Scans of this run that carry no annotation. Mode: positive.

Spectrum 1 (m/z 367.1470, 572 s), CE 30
55.2353 (90%)
60.8053 (79%)
64.5816 (100%)
92.0229 (71%)
106.5820 (78%)
130.7670 (80%)
175.0171 (89%)
187.5408 (83%)
292.5214 (79%)
357.3503 (77%)
365.5640 (80%)

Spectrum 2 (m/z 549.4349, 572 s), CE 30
101.0960 (76%)
103.1407 (88%)
207.2422 (78%)
435.7409 (89%)
455.8548 (100%)

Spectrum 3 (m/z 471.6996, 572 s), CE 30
137.2495 (85%)
266.1457 (84%)
314.1492 (100%)

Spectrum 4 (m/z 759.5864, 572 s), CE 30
184.0524 (7%)
184.0729 (100%)
185.0770 (27%)
186.0778 (20%)

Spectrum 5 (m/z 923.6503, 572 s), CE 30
184.0731 (100%)
300.0132 (4%)
301.0125 (6%)
524.3111 (4%)
806.5660 (8%)

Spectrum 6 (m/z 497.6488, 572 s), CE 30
75.0595 (81%)
96.0210 (100%)
102.2533 (96%)
201.5532 (87%)
395.5417 (96%)

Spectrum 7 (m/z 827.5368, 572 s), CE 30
146.9817 (42%)
184.0739 (11%)
339.2880 (6%)
487.2229 (6%)
623.5059 (11%)
645.4852 (100%)
645.6146 (6%)
769.4783 (17%)

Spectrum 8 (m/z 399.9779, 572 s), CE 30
65.1550 (90%)
92.6722 (100%)
108.3866 (78%)
138.7848 (74%)
149.0920 (80%)
166.0266 (89%)
200.1703 (100%)

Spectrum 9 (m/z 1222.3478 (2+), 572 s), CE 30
184.0730 (100%)
185.0769 (13%)
192.8555 (7%)
262.9761 (11%)
621.0018 (8%)
645.4934 (13%)
646.4914 (23%)
770.4805 (13%)
828.5513 (13%)
829.5503 (18%)

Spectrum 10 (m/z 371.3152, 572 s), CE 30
58.1446 (94%)
60.3497 (96%)
69.9300 (99%)
318.5529 (94%)
334.2789 (100%)

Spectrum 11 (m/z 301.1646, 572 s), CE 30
50.9870 (100%)
83.9353 (94%)
94.6222 (86%)
97.2673 (74%)
126.5321 (86%)

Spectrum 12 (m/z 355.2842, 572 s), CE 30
68.0414 (88%)
91.1187 (100%)
329.1481 (81%)
333.0200 (82%)

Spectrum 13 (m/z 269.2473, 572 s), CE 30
58.0109 (91%)
58.9586 (87%)
63.9789 (81%)
69.9235 (94%)
71.0641 (81%)
74.0824 (87%)
76.9641 (65%)
84.9338 (73%)
87.8857 (70%)
92.0724 (81%)
100.1224 (72%)
106.9649 (81%)
106.9734 (92%)
108.8974 (100%)
113.0074 (67%)
117.0526 (72%)
118.1368 (70%)
119.1386 (72%)
128.0061 (78%)
136.1225 (82%)
139.9086 (78%)
142.9018 (68%)
146.0931 (73%)
150.8594 (74%)
177.2053 (71%)
187.2402 (85%)
203.7869 (71%)
203.9087 (72%)
205.2131 (78%)
231.9563 (76%)
239.7502 (70%)
257.2378 (84%)
265.2206 (73%)

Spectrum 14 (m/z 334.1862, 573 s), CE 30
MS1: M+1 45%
52.7857 (76%)
59.2519 (86%)
63.1245 (89%)
68.0018 (84%)
75.2949 (80%)
78.9480 (96%)
82.3112 (100%)
85.6552 (89%)
90.2794 (89%)
209.8011 (88%)
294.5390 (98%)

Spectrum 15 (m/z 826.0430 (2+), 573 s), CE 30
184.0744 (100%)
188.0582 (26%)
216.6516 (23%)
504.3448 (48%)
505.3513 (30%)
524.3147 (91%)
525.3145 (36%)
567.1493 (23%)

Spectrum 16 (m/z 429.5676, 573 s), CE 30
51.6249 (100%)
61.7727 (96%)
62.8559 (80%)
67.5633 (84%)
96.1125 (82%)
96.3503 (72%)
107.3165 (84%)
203.7240 (86%)
264.3408 (89%)
402.8191 (90%)

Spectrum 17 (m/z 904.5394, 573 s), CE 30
183.8174 (49%)
260.9236 (50%)
382.0980 (48%)
661.8485 (52%)
844.5066 (100%)

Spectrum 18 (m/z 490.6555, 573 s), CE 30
55.0273 (84%)
75.9483 (71%)
89.8749 (76%)
92.9447 (79%)
97.1359 (73%)
117.0240 (76%)
120.0794 (80%)
129.9181 (84%)
132.0395 (74%)
139.1839 (68%)
146.0062 (74%)
159.7969 (69%)
171.8586 (65%)
180.8920 (65%)
181.8782 (71%)
184.0809 (75%)
199.8885 (69%)
223.1245 (73%)
230.2710 (72%)
246.9819 (77%)
249.9861 (65%)
252.1550 (76%)
276.7732 (79%)
280.2010 (91%)
288.8891 (100%)
305.3099 (82%)
364.8965 (75%)
371.1283 (77%)
385.1136 (86%)
392.6547 (87%)
393.2633 (78%)
430.6557 (65%)
451.9115 (79%)
464.7016 (66%)
473.0531 (67%)
488.3624 (80%)

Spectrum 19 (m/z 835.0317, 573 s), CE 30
104.1075 (5%)
184.0733 (100%)
185.0764 (17%)
186.0784 (8%)
223.8897 (7%)
229.1366 (5%)
504.3463 (14%)
524.3132 (24%)

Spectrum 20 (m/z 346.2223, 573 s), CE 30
62.8468 (99%)
106.0895 (100%)
122.6732 (99%)
169.0273 (94%)
232.5973 (88%)

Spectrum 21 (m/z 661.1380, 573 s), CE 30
88.0061 (93%)
153.1747 (85%)
221.7779 (78%)
302.1523 (89%)
347.1384 (88%)
471.0190 (86%)
532.0924 (100%)

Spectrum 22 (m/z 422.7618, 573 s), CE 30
50.7383 (45%)
53.0060 (42%)
54.5617 (53%)
61.5349 (49%)
72.5431 (44%)
318.7430 (46%)
341.1775 (100%)

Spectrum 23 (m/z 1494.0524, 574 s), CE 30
184.0732 (100%)
185.0764 (11%)
807.5729 (5%)

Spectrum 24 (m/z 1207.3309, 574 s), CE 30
184.0733 (100%)
201.1456 (59%)
533.9268 (64%)
645.4921 (74%)
1199.5071 (61%)

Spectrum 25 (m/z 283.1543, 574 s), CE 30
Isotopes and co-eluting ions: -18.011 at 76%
54.3242 (94%)
73.7947 (100%)
106.1845 (78%)
134.8204 (93%)
175.8250 (99%)

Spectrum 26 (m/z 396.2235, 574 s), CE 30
89.1142 (100%)
140.1813 (92%)
298.8506 (86%)
310.0653 (90%)
343.3542 (88%)

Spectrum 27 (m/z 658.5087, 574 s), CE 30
89.0599 (93%)
112.8750 (70%)
133.0862 (100%)
138.9199 (67%)
159.0963 (65%)
271.8749 (69%)
552.8304 (94%)

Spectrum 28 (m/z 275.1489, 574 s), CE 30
54.3071 (100%)
56.2850 (85%)
59.5446 (85%)
63.8949 (77%)
88.3321 (95%)

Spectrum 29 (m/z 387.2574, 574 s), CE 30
120.6590 (79%)
338.3039 (100%)
350.5370 (89%)

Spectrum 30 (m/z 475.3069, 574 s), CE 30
59.9587 (88%)
62.0027 (100%)
67.9650 (98%)
407.2016 (98%)
426.1631 (92%)

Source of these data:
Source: Caenorhabditis elegans
Acquired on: Thermo Orbitrap ID-X Tribrid
Time: day 1 adult
Method: positive mode lipidomics, C18
Genotype: wild type
Material: whole worms (day 1 adults)
Medium: NGM plates with OP50, 51 mM NaCl
This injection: sample source: C.Elegans tissue
Title: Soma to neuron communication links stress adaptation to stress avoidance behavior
